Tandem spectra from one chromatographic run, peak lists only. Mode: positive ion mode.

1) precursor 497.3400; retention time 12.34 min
m/z (Th), Abund
478.6752, 10000
479.4212, 3291
185.1022, 347

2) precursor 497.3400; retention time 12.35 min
m/z (Th), Abund
184.0939, 10000
479.3776, 9463
185.0495, 936

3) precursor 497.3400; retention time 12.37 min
m/z (Th), Abund
478.6715, 10000
479.4371, 3096
185.1019, 345

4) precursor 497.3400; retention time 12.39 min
m/z (Th), Abund
479.3557, 10000
185.0641, 974
258.1966, 291

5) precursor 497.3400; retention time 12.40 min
m/z (Th), Abund
478.6693, 10000
479.4210, 2839
185.1180, 258

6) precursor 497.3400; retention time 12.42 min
m/z (Th), Abund
478.7325, 10000
479.6511, 4819
185.1910, 351

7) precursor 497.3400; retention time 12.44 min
m/z (Th), Abund
184.1299, 10000
479.4021, 7710
185.0949, 808
480.0735, 337

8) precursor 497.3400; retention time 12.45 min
m/z (Th), Abund
479.4077, 10000
185.1037, 764
480.1285, 348

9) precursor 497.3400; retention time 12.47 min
m/z (Th), Abund
478.6793, 10000
185.1342, 404

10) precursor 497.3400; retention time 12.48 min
m/z (Th), Abund
479.4640, 10000
185.0727, 765
480.0998, 263

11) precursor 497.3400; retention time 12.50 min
m/z (Th), Abund
479.3270, 10000
185.1056, 876
480.0063, 456
258.1797, 280

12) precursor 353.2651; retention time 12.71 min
m/z (Th), Abund
322.8971, 10000
293.1402, 9956
325.0707, 9795
309.2180, 8696
308.3732, 5728
297.2930, 4934
321.3249, 4180
296.2838, 3745
324.2154, 3684
311.1940, 3628
281.3207, 2998
307.2766, 2859
251.1501, 2744
350.3534, 2581
210.1376, 2040
283.1493, 1932
292.3071, 1753
310.3139, 1743
161.1431, 1617
170.1855, 1581
238.1899, 1504
326.2877, 1477

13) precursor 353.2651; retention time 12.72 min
m/z (Th), Abund
293.0872, 10000
324.9587, 7007
353.2657, 6030
321.3802, 5835
295.3515, 4907
323.1865, 4736
308.3232, 4038
309.2723, 3672
322.2144, 2808
311.2714, 2261
122.1357, 2134
271.0590, 1483
307.1741, 1461
310.3542, 1359
175.1977, 1214
327.1913, 1191
350.3118, 1160
241.1875, 1133
262.1013, 1077
234.2493, 1042
267.2819, 947
282.0844, 942

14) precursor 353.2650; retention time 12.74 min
m/z (Th), Abund
322.9077, 10000
293.0674, 9512
325.1417, 8335
335.3222, 6567
297.3162, 5503
321.3445, 3792
307.2038, 3140
311.0690, 3101
281.2900, 2747
296.2845, 2188
237.2201, 1881
320.3687, 1862
309.2590, 1849
295.2334, 1791
294.1580, 1622
215.2493, 1250
184.0706, 1214
310.1191, 1205
282.2504, 1188
306.2751, 1165
334.6543, 1093
229.2780, 1008

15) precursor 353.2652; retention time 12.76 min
m/z (Th), Abund
292.9916, 10000
323.0477, 6753
335.3040, 5952
325.1993, 5747
321.3890, 5396
309.2245, 4585
310.3562, 3003
279.3452, 2517
338.3149, 2203
251.2341, 2130
311.2090, 2056
297.3184, 1903
277.2530, 1840
306.2844, 1566
175.1063, 1282
334.3814, 1104
179.2006, 1099
143.0109, 1056
283.3398, 1044
205.1452, 1023
155.1728, 1019
295.9890, 980

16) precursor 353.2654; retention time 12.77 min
m/z (Th), Abund
293.1492, 10000
335.3883, 8638
321.3423, 7412
309.1493, 6567
323.1837, 6372
307.3333, 6343
325.1273, 5669
311.2445, 3735
306.3347, 3198
297.2468, 3013
310.2655, 2686
295.0814, 2493
281.3477, 2258
296.3247, 2075
333.2906, 2057
319.6615, 1752
324.3090, 1667
254.3217, 1580
264.1498, 1542
175.1617, 1317
351.3668, 1170
349.3281, 1167

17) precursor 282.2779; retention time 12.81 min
m/z (Th), Abund
265.3099, 10000
247.2838, 8325
149.1367, 1064
163.1559, 875
135.1189, 751
97.1082, 590
109.1450, 543
177.1635, 521
191.2127, 500
184.1733, 488
151.1934, 432
137.1479, 421
170.1493, 421
142.1156, 415
198.1862, 398
156.1824, 375
128.1559, 368
125.1263, 355
121.1468, 352
114.1268, 344
165.1617, 344
153.1410, 301

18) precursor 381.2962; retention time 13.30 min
m/z (Th), Abund
349.3620, 10000
363.3806, 6421
291.1678, 2998
335.2928, 2798
297.3426, 2517
279.2031, 2323
321.2555, 2115
269.2208, 1891
325.2950, 1692
379.7470, 1394
345.3103, 1349
331.3421, 1306
333.7964, 1299
348.7284, 1277
210.2130, 1260
338.2915, 1255
189.2224, 1210
237.0495, 1093
319.3457, 1065
285.3180, 1047
362.7282, 1020
289.7032, 994

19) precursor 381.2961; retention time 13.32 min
m/z (Th), Abund
381.2952, 10000
349.3307, 9414
336.3096, 9009
335.2887, 8862
363.4398, 8325
352.2230, 6196
325.2531, 5957
337.3569, 4775
324.2489, 3748
322.2177, 3428
353.2690, 3232
291.3047, 3159
338.3957, 2905
307.1950, 2859
210.1021, 2817
310.2632, 2771
280.0812, 2739
321.2096, 2727
364.4341, 2551
319.1147, 2422
253.1766, 2258
348.3814, 2054

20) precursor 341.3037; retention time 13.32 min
m/z (Th), Abund
285.3330, 10000
109.1440, 2839
267.3015, 2423
123.1355, 2146
111.1274, 1603
137.1218, 1548
249.2967, 1003
151.1460, 738
215.1799, 528
165.1167, 477
125.1133, 452
179.1836, 412
309.2763, 392
201.1673, 391
193.1658, 323
323.3107, 317
103.1129, 280
187.1983, 266
295.2796, 265
135.1378, 264
265.2551, 261
229.2097, 254

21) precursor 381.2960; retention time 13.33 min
m/z (Th), Abund
363.3260, 10000
321.3322, 9456
336.3985, 7456
269.1938, 6918
320.2493, 4873
335.3194, 4074
322.3863, 3521
291.2738, 3127
372.3425, 2877
323.3426, 2602
307.1935, 2574
351.4363, 2567
324.7798, 2525
361.3966, 2494
293.0590, 2218
350.7181, 2050
297.1601, 1983
364.1469, 1982
340.3335, 1919
337.3596, 1880
237.0289, 1739
157.1930, 1737

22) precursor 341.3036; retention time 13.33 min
m/z (Th), Abund
285.3577, 10000
109.1409, 2600
267.3249, 2544
123.1512, 2407
137.1496, 1375
249.3008, 903
151.1476, 762
125.1490, 474
201.1300, 452
187.1571, 446
165.2033, 402
323.2451, 377
309.2910, 367
179.1794, 366
103.1165, 359
215.2395, 333
139.1422, 331
229.2662, 329
153.1724, 278
193.1829, 277
173.1511, 247
121.1404, 240

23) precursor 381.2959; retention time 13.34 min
m/z (Th), Abund
349.2410, 10000
336.2695, 4854
335.3563, 4360
269.0480, 2969
325.1151, 2776
343.2349, 2209
265.2065, 1768
213.0978, 1705
322.1677, 1632
189.2137, 1467
283.1589, 1368
364.2856, 1249
319.0677, 1235
153.1857, 1218
337.3966, 1162
238.1489, 1154
305.3776, 1110
307.7614, 1110
291.2141, 994
210.0996, 983
135.1578, 981
353.3265, 977

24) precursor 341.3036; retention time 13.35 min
m/z (Th), Abund
109.1318, 10000
267.3041, 9839
123.1329, 8628
111.1490, 6133
137.1482, 4978
249.3128, 3748
151.1545, 2673
165.1806, 2203
215.2185, 1908
125.1644, 1783
187.1848, 1588
309.3444, 1500
193.1561, 1364
201.1516, 1329
135.1096, 1216
265.3344, 1151
153.1240, 1150
179.1828, 1148
139.1160, 1059
173.1541, 1021
149.1731, 846
229.1886, 843

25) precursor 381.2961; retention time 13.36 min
m/z (Th), Abund
363.4333, 10000
349.2900, 7944
321.3200, 6206
337.2741, 4775
335.3173, 4497
336.3848, 4343
307.6711, 3816
268.8622, 3618
325.3029, 3281
350.1744, 2676
355.3316, 2327
308.8037, 2203
319.1581, 2157
210.0011, 1796
372.3723, 1589
345.2654, 1565
235.1886, 1544
353.0717, 1532
367.2460, 1443
279.7882, 1411
223.1201, 1398
315.7036, 1351

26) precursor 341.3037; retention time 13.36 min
m/z (Th), Abund
285.3581, 10000
123.1565, 2095
137.1668, 1603
151.1614, 695
125.1206, 547
165.2096, 510
215.2426, 351
135.1311, 321
173.1406, 312
103.1205, 311
153.1669, 306
229.2563, 282
187.1814, 269
265.3055, 253
247.2839, 239
139.1689, 231
323.3633, 230
295.3243, 202

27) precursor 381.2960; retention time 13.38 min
m/z (Th), Abund
335.2578, 10000
363.3999, 8760
336.2819, 6333
349.4200, 5171
321.3125, 4739
251.2347, 4541
350.2964, 3538
322.1426, 3533
372.1156, 3320
345.3248, 2751
161.1236, 2727
320.2610, 2524
319.1375, 2383
344.3406, 1998
293.2101, 1907
121.1393, 1605
295.1743, 1582
235.0659, 1547
333.2842, 1523
338.3884, 1490
299.7790, 1365
337.1955, 1329

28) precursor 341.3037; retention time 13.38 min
m/z (Th), Abund
109.1400, 10000
123.1602, 8032
137.1579, 5889
249.3078, 3977
151.1951, 2435
215.2474, 1450
201.1695, 1384
229.2474, 1236
187.1584, 1215
173.1977, 1053
139.1637, 1004
309.3083, 828
323.3914, 795
117.1323, 770
159.0974, 647
193.1865, 630
295.2871, 527
207.2284, 482
145.1492, 414
181.2104, 324
205.2180, 323
277.2921, 276

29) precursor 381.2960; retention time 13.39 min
m/z (Th), Abund
363.4392, 10000
349.3601, 6216
269.0629, 4451
227.2312, 3528
293.0401, 3162
364.4463, 3098
322.0967, 3079
336.3028, 2993
338.3531, 2700
321.2056, 2595
319.7597, 2184
345.4156, 2015
351.4318, 1970
291.3183, 1740
309.2555, 1636
276.2853, 1586
139.0410, 1554
318.1105, 1350
303.2111, 1200
354.2532, 1128
201.1535, 1110
275.1521, 1070

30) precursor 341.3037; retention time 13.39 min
m/z (Th), Abund
285.3538, 10000
123.1553, 2413
111.1514, 1707
137.1785, 1497
151.1359, 734
215.1936, 478
201.1935, 425
165.1666, 371
193.1779, 367
187.1436, 314
179.2102, 306
103.1171, 294
323.3490, 283
135.1183, 256
149.1805, 256
121.1472, 226
163.1330, 220
247.2683, 212

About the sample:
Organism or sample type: Homo sapiens
Mass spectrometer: LTQ Orbitrap Velos (Thermo Scientific)
Study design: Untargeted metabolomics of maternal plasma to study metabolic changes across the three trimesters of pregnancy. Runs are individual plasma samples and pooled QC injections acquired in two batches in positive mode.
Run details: material: maternal plasma
Title: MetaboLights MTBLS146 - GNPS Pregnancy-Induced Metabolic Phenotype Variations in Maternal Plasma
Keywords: Homo sapiens
